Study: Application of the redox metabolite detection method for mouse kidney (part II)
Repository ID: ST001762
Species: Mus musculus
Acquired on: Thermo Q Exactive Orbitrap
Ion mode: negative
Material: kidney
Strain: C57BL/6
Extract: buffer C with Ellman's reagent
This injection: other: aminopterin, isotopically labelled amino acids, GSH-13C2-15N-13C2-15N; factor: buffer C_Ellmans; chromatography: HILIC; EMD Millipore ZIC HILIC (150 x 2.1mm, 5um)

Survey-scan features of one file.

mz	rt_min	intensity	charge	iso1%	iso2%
94.981	0.11	6.8e6	-	-	-
94.981	0.20	6.7e6	-	-	-
94.981	0.28	7.5e6	-	-	-
100.986	0.28	1.0e6	-	-	-
116.928	0.33	1.3e6	-	-	-
100.986	0.40	1.0e6	-	-	-
116.928	0.50	1.2e6	-	-	-
116.929	0.58	1.0e6	-	-	-
100.986	0.60	1.0e6	-	-	-
94.981	0.73	7.2e6	-	-	-
100.986	0.75	1.0e6	-	-	-
143.108	0.93	1.1e6	-	-	-
100.986	1.08	9.6e5	-	-	-
94.981	1.20	7.2e6	-	-	-
100.986	1.45	9.7e5	-	-	-
143.108	1.53	1.0e6	-	-	-
94.981	1.58	7.5e6	-	-	-
865.508	1.73	1.7e6	1	52	29
465.304	1.75	9.0e5	1	29	3
747.521	1.75	2.3e6	1	47	13
810.533	1.75	1.8e6	1	52	17
885.554	1.75	1.3e6	-	-	-
94.981	1.82	7.9e6	-	-	-
853.585	1.82	1.7e6	-	-	-
325.184	1.82	1.7e6	1	25	7
311.168	1.82	1.5e6	1	19	-
309.280	1.82	1.1e6	1	17	-
738.511	1.82	9.4e5	-	-	-
283.264	1.85	1.5e7	1	19	-
327.233	1.85	1.4e7	-	-	-
866.560	1.85	4.3e6	-	-	-
298.943	1.85	3.6e6	1	6	6
329.249	1.85	1.7e6	1	21	-
265.148	1.85	1.3e6	1	15	-
868.572	1.85	1.1e6	1	39	-
820.574	1.85	1.1e6	-	-	-
301.217	1.87	1.4e6	1	30	-
143.108	1.87	1.3e6	-	-	-
819.562	1.87	9.1e5	-	-	-
328.236	1.89	3.2e6	-	-	-
255.233	1.90	7.0e7	1	17	1
281.248	1.90	4.3e7	1	21	2
279.233	1.90	2.8e7	1	19	-
303.233	1.90	1.3e7	1	21	-
852.581	1.90	3.0e6	-	-	-
277.217	1.90	2.3e6	1	22	-
867.564	1.90	2.0e6	-	-	-
305.248	1.90	1.9e6	-	-	-
766.544	1.90	9.5e5	-	-	-
422.996	1.92	8.4e7	1	17	8
379.007	1.92	3.1e7	1	15	8
253.217	1.92	1.4e7	1	16	-
226.018	1.92	7.8e6	1	9	5
94.981	1.92	7.4e6	-	-	-
333.013	1.92	5.7e6	1	14	8
242.013	1.92	3.3e6	1	14	6
374.245	1.92	2.8e6	1	28	7
842.561	1.92	2.3e6	1	40	-
306.985	1.92	2.2e6	1	16	14
818.559	1.92	2.1e6	-	-	-
454.968	1.92	1.2e6	1	13	-
347.034	1.92	1.2e6	1	18	-
152.989	1.92	1.1e6	-	-	-
408.981	1.94	3.5e7	1	19	9
364.991	1.94	1.5e7	1	17	9
350.975	1.94	5.4e6	1	18	8
153.997	1.95	6.2e6	1	5	6
227.202	1.95	4.5e6	1	16	-
318.998	1.95	4.3e6	1	12	13
212.002	1.95	3.2e6	-	-	-
227.997	1.95	1.6e6	1	10	-
393.022	1.95	1.6e6	1	15	-
237.186	1.95	1.4e6	1	16	-
225.186	1.95	1.0e6	1	20	-
199.170	1.97	1.6e6	-	-	-
547.963	1.99	2.2e6	1	25	35
524.278	2.02	1.1e6	1	30	6
599.321	2.04	1.3e6	-	-	-
230.997	2.09	5.3e6	1	9	5
584.358	2.09	4.0e6	1	30	6
201.023	2.09	3.9e6	1	8	4
157.123	2.09	3.1e6	1	11	-
582.342	2.09	1.2e6	1	33	-
185.155	2.09	1.0e6	-	-	-
321.044	2.11	1.1e6	1	19	4
580.326	2.13	1.7e6	1	31	-
171.139	2.14	2.1e7	1	11	-
556.327	2.14	1.0e7	1	29	6
409.236	2.16	1.4e6	1	21	4
165.041	2.16	1.4e6	-	-	-
143.108	2.19	3.3e6	1	8	-
346.050	2.26	9.5e5	1	16	5
129.092	2.31	1.6e6	1	8	-
186.114	2.31	1.5e6	-	-	-
153.019	2.31	9.0e5	-	-	-
763.565	2.34	2.0e6	-	-	-
794.560	2.34	1.0e6	1	45	15
94.981	2.36	9.1e6	-	-	-
257.176	2.36	1.5e6	1	17	-
147.020	2.38	2.0e6	-	-	-
125.988	2.38	1.3e6	-	-	-
207.012	2.38	1.2e6	-	-	-
172.098	2.43	1.5e7	1	9	-
199.976	2.43	1.0e7	1	9	31
125.988	2.43	8.2e6	1	7	34
192.012	2.43	4.1e6	-	-	-
236.002	2.43	2.5e6	1	14	6
279.992	2.43	2.2e6	1	13	5
206.004	2.43	1.3e6	1	10	-
161.036	2.43	9.7e5	-	-	-
155.986	2.46	3.0e7	1	7	33
414.096	2.46	1.7e7	1	19	30
254.698	2.46	5.8e6	3	23	-
115.076	2.46	4.5e6	-	-	-
428.112	2.46	2.8e6	1	18	26
204.067	2.46	2.6e6	-	-	-
515.981	2.46	2.0e6	1	21	6
170.082	2.46	1.7e6	-	-	-
344.036	2.46	1.6e6	2	22	-
503.981	2.46	1.6e6	1	23	8
237.052	2.46	1.6e6	1	13	-
309.101	2.46	1.4e6	1	10	2
381.001	2.46	1.2e6	1	18	6
235.492	2.46	1.1e6	2	16	-
135.056	2.48	2.8e7	1	8	-
165.067	2.48	1.5e6	1	10	-
172.991	2.53	2.6e6	1	7	-
182.987	2.58	9.4e5	-	-	-
381.981	2.60	7.3e6	1	14	8
94.981	2.63	8.1e6	-	-	-
150.990	2.68	2.8e6	-	-	-
94.981	2.75	8.2e6	-	-	-
192.067	2.78	2.0e6	-	-	-
161.989	2.78	1.7e6	-	-	-
91.022	2.78	1.0e6	-	-	-
261.937	2.80	1.1e6	-	-	-
120.999	2.80	1.9e7	-	-	-
170.001	2.80	5.6e6	1	8	30
164.989	2.80	1.6e6	-	-	-
158.082	2.82	1.8e6	-	-	-
180.988	2.87	4.0e6	-	-	-
310.003	2.87	1.1e6	1	14	-
147.020	2.92	2.6e6	-	-	-
144.030	2.97	1.2e6	-	-	-
178.992	3.02	8.8e7	1	8	-
148.994	3.02	6.2e7	-	-	-
222.982	3.02	2.1e7	-	-	-
94.981	3.02	9.0e6	-	-	-
178.051	3.02	4.3e6	1	8	-
122.002	3.02	1.4e6	-	-	-
193.008	3.05	1.1e7	1	9	-
100.986	3.05	1.1e6	-	-	-
290.979	3.07	9.8e5	-	-	-
446.971	3.07	2.1e7	1	18	8
149.997	3.07	4.9e6	-	-	-
381.970	3.07	4.7e6	1	15	9
121.029	3.07	1.8e6	-	-	-
223.985	3.07	1.8e6	1	11	-
319.140	3.07	1.2e6	1	20	1
224.978	3.07	9.5e5	-	-	-
197.987	3.14	5.6e6	1	8	6
117.056	3.14	1.4e6	-	-	-
110.991	3.14	1.1e6	-	-	-
150.990	3.17	3.0e6	-	-	-
459.912	3.17	1.4e6	-	-	-
147.020	3.19	2.6e6	-	-	-
121.041	3.22	4.0e6	1	7	-
110.991	3.22	3.3e6	-	-	-
107.991	3.22	2.2e6	-	-	-
274.984	3.24	4.7e6	1	17	-
458.909	3.24	8.6e6	-	-	-
366.979	3.24	2.2e6	1	12	11
367.971	3.27	1.2e6	1	19	-
365.975	3.28	1.5e7	-	-	-
410.960	3.29	7.2e6	1	15	10
319.969	3.29	2.5e6	-	-	-
460.904	3.29	1.5e6	-	-	-
122.991	3.34	1.2e7	-	-	-
124.994	3.34	4.0e6	-	-	-
144.067	3.34	2.7e6	-	-	-
126.968	3.36	9.6e6	-	-	-
170.010	3.36	5.7e6	1	9	-
110.991	3.39	1.2e7	-	-	-
107.991	3.39	7.3e6	1	7	-
448.919	3.39	1.1e6	-	-	-
426.961	3.39	1.0e6	-	-	-
126.968	3.41	1.2e7	-	-	-
186.957	3.41	1.1e7	1	7	-
185.964	3.41	8.0e6	-	-	-
156.959	3.41	3.3e6	-	-	-
426.937	3.43	2.0e8	1	16	12
292.964	3.43	3.0e6	1	15	15
338.958	3.43	2.1e6	-	-	-
430.928	3.43	9.4e5	-	-	-
154.963	3.44	3.1e7	-	-	-
142.963	3.44	1.7e6	-	-	-
184.961	3.46	1.2e8	-	-	-
136.004	3.46	2.2e6	-	-	-
185.960	3.46	1.6e6	-	-	-
128.964	3.46	1.2e6	-	-	-
